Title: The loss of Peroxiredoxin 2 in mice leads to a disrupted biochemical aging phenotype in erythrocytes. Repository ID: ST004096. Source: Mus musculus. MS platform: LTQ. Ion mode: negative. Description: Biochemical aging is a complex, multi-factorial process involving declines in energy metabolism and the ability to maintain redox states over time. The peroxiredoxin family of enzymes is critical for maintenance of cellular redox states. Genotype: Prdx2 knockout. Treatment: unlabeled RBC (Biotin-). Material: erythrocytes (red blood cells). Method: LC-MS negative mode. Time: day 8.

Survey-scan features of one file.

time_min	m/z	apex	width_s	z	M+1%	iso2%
0.64	133.0	4.4e5	2	-	-	-
0.64	230.0	4.2e4	2	-	-	-
0.64	327.8	2.0e4	2	-	-	-
0.65	132.2	8.5e4	3	-	-	-
0.65	302.8	4.0e4	4	-	-	-
0.65	462.7	3.9e4	3	-	-	-
0.65	168.0	3.1e4	2	-	-	-
0.66	195.9	6.9e4	2	1	24	-
0.66	193.8	6.2e4	2	-	-	-
0.66	464.5	4.2e4	2	-	-	-
0.66	460.5	4.1e4	2	-	-	-
0.66	182.0	4.0e4	3	-	-	-
0.66	515.7	2.9e4	7	-	-	-
0.66	463.6	2.8e4	2	-	-	-
0.66	517.5	2.8e4	3	-	-	-
0.66	141.1	2.6e4	2	-	-	-
0.66	459.8	2.0e4	3	-	-	-
0.66	512.5	1.7e4	4	-	-	-
0.66	99.2	1.8e5	4	-	-	-
0.66	201.0	3.6e4	2	-	-	-
0.66	200.1	1.8e4	2	-	-	-
0.67	396.5	8.2e4	1	-	-	-
0.67	215.0	7.6e4	1	-	-	-
0.67	230.9	5.4e4	1	-	-	-
0.67	252.6	4.0e4	2	-	-	-
0.67	111.0	3.9e4	1	-	-	-
0.67	109.0	3.6e4	1	-	-	-
0.67	234.8	3.4e4	1	-	-	-
0.67	198.8	3.3e4	2	-	-	-
0.67	155.0	2.9e4	1	-	-	-
0.67	216.9	2.7e4	2	-	-	-
0.67	153.0	1.7e4	8	-	-	-
0.67	595.9	1.7e4	6	-	-	-
0.67	294.8	1.6e4	2	-	-	-
0.68	119.0	1.6e5	2	-	-	-
0.68	633.3	7.1e4	2	1	37	-
0.68	121.1	6.1e4	2	-	-	-
0.68	218.8	5.8e4	1	-	-	-
0.68	202.8	5.7e4	2	1	23	-
0.68	649.3	4.1e4	2	-	-	-
